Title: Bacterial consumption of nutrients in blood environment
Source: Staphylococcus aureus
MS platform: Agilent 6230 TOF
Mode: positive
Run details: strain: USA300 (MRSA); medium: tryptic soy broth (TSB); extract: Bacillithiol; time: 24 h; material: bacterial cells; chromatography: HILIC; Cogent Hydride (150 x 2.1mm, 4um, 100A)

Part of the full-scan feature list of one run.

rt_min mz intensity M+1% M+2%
15.27 153.079 6.9e3 - -
15.29 115.119 8.2e3 - -
15.29 201.110 7.0e3 - -
15.29 297.065 5.9e3 - -
15.30 351.243 6.8e3 - -
15.30 389.596 6.4e3 - -
15.32 103.091 2.2e4 - -
15.32 322.191 1.1e4 - -
15.32 247.094 9.2e3 - -
15.32 280.260 7.7e3 - -
15.34 526.369 9.7e3 66 -
15.34 91.070 7.8e3 - -
15.34 351.237 6.0e3 - -
15.37 583.384 1.5e4 66 -
15.37 389.264 1.1e4 - -
15.40 195.119 6.8e3 - -
15.44 83.051 1.7e4 - -
15.44 270.153 5.9e3 - -
15.47 715.306 1.1e4 36 -
15.47 284.171 9.3e3 - -
15.50 339.215 6.1e3 - -
15.50 374.170 6.0e3 - -
15.54 186.655 6.2e3 - -
15.57 184.086 8.2e3 - -
15.59 186.153 2.6e4 - -
15.64 139.564 4.5e4 - -
15.64 241.028 7.7e3 - -
15.64 285.084 6.2e3 - -
15.64 236.762 6.1e3 - -
15.65 160.178 3.2e4 12 -
15.65 227.128 7.1e3 - -
15.65 112.059 6.0e3 - -
15.67 242.084 2.2e4 - -
15.67 191.053 7.1e3 - -
15.67 84.040 6.9e3 - -
15.69 184.098 7.8e3 - -
15.69 184.052 7.4e3 - -
15.69 260.092 7.3e3 - -
15.70 131.572 7.2e3 - -
15.70 195.067 5.9e3 - -
15.72 189.086 6.4e3 - -
15.74 217.016 5.9e3 - -
15.79 177.084 1.5e4 - -
15.79 120.068 7.9e3 - -
15.79 279.082 6.5e3 - -
15.80 225.059 6.6e3 - -
15.80 200.033 6.1e3 - -
15.82 271.085 5.9e3 - -
15.84 243.056 1.3e4 - -
15.85 242.089 1.8e4 - -
15.87 257.069 1.4e4 - -
15.90 245.056 8.6e3 - -
15.92 227.126 6.9e3 - -
15.94 279.067 8.7e3 - -
15.94 271.049 8.4e3 - -
15.97 359.063 6.2e3 - -
16.00 233.076 6.2e3 - -
16.00 279.098 5.9e3 - -
16.02 285.088 8.5e3 - -
16.09 271.086 6.1e3 - -
16.12 184.057 7.0e3 - -
16.12 225.056 5.8e3 - -
16.14 184.097 6.3e3 - -
16.29 209.081 8.5e3 - -
16.39 91.074 8.8e3 - -
16.44 279.073 8.9e3 - -
16.64 109.043 7.2e3 - -
16.65 271.049 6.6e3 - -
16.67 200.003 9.8e3 - -
16.72 184.088 9.6e3 - -
16.72 170.090 5.9e3 - -
16.80 167.093 8.9e3 - -
16.80 260.091 5.9e3 - -
16.84 227.124 6.3e3 - -
16.87 204.013 5.8e3 - -
16.89 238.113 6.5e3 - -
16.94 183.094 1.8e4 - -
16.94 242.088 1.7e4 - -
17.02 227.126 6.6e3 - -
17.05 245.058 7.7e3 - -
17.09 143.029 6.9e3 - -
17.10 225.058 6.0e3 - -
17.12 91.075 9.0e3 - -
17.15 144.120 8.4e3 - -
17.17 221.117 7.1e3 - -
17.19 279.074 8.8e3 - -
17.19 109.042 7.3e3 - -
17.24 245.054 8.3e3 - -
17.34 224.095 6.0e3 - -
17.39 209.083 7.0e3 - -
17.44 243.113 8.6e3 - -
17.47 242.092 1.5e4 - -
17.54 183.092 1.8e4 - -
17.55 225.057 6.3e3 - -
17.57 209.082 7.6e3 - -
17.59 209.084 7.2e3 - -
17.65 279.073 8.5e3 - -
17.67 103.092 2.5e4 - -
17.74 120.068 7.6e3 - -
17.77 143.006 1.1e4 - -
17.79 242.091 1.5e4 - -
17.82 279.066 8.4e3 - -
17.84 177.088 1.0e4 - -
17.84 217.021 6.2e3 - -
17.90 144.118 7.5e3 - -
17.94 224.096 5.9e3 - -
17.99 144.120 8.8e3 - -
18.00 195.118 6.1e3 - -
18.19 184.091 1.2e4 - -
18.20 221.118 7.9e3 - -
18.24 209.080 7.2e3 - -
18.24 224.095 6.1e3 - -
18.24 360.169 5.8e3 - -
18.35 245.054 7.0e3 - -
18.40 189.972 6.2e3 - -
18.44 177.091 9.6e3 - -
18.55 144.121 9.0e3 - -
18.55 227.126 7.1e3 - -
18.55 245.057 6.9e3 - -
18.58 285.090 8.0e3 - -
18.62 195.115 6.1e3 - -
18.65 183.090 1.9e4 - -
18.70 224.095 6.7e3 - -
18.70 209.078 6.0e3 - -
18.75 231.003 6.3e3 - -
18.77 217.014 6.1e3 - -
18.80 500.693 7.8e3 - -
18.80 150.122 6.1e3 - -
18.82 184.094 1.1e4 - -
18.95 130.535 6.5e3 - -
19.02 224.095 6.3e3 - -
19.08 279.073 9.3e3 - -
19.15 144.120 8.3e3 - -
19.17 217.020 5.8e3 - -
19.20 279.075 8.2e3 - -
19.22 120.068 6.9e3 - -
19.22 150.126 6.6e3 - -
19.23 242.091 1.7e4 - -
19.32 170.090 6.0e3 - -
19.33 245.054 6.4e3 - -
19.35 177.091 9.8e3 - -
19.38 279.073 9.1e3 - -
19.42 120.067 7.0e3 - -
19.45 209.083 7.5e3 - -
19.47 305.122 7.3e3 - -
19.48 258.046 8.5e3 - -
19.55 245.055 7.4e3 - -
19.58 500.694 7.2e3 - -
19.63 209.079 6.7e3 - -
19.67 224.095 6.1e3 - -
19.70 305.127 7.0e3 - -
19.72 245.056 7.3e3 - -
19.72 204.017 6.0e3 - -
19.75 209.083 6.7e3 - -
19.82 224.100 6.4e3 - -
19.90 360.168 6.0e3 - -
19.93 209.079 6.0e3 - -
19.98 184.089 9.4e3 - -
20.02 242.093 1.5e4 - -
20.03 258.047 7.4e3 - -
20.03 305.125 6.9e3 - -
20.03 191.053 6.0e3 - -
20.07 209.083 6.5e3 - -
20.13 177.089 8.3e3 - -
20.15 247.094 7.4e3 - -
20.17 227.126 7.3e3 - -
20.25 83.052 1.9e4 - -
20.25 243.058 7.7e3 - -
20.28 279.072 9.3e3 - -
20.28 217.020 6.0e3 - -
20.30 285.088 7.3e3 - -
20.30 209.078 6.6e3 - -
20.33 224.100 6.6e3 - -
20.33 178.139 6.4e3 - -
20.50 209.082 6.6e3 - -
20.52 227.128 6.9e3 - -
20.53 305.129 7.7e3 - -
20.62 193.158 6.6e3 - -
20.68 227.126 6.9e3 - -
20.70 177.089 9.4e3 - -
20.70 258.045 8.0e3 - -
20.72 184.091 1.2e4 - -
20.77 195.115 6.3e3 - -
20.83 305.123 7.1e3 - -
20.85 178.136 8.1e3 - -
20.90 279.073 9.3e3 - -
20.92 120.068 8.5e3 - -
20.92 224.096 6.3e3 - -
20.98 209.083 6.7e3 - -
21.00 360.166 6.2e3 - -
21.02 153.078 6.9e3 - -
21.07 184.093 1.1e4 - -
21.08 225.059 5.8e3 - -
21.10 500.695 7.9e3 - -
21.12 242.093 1.5e4 - -
21.18 258.043 7.3e3 - -
21.20 178.136 7.9e3 - -
21.23 144.120 8.7e3 - -
21.33 103.124 1.1e4 - -
21.37 178.133 8.6e3 - -
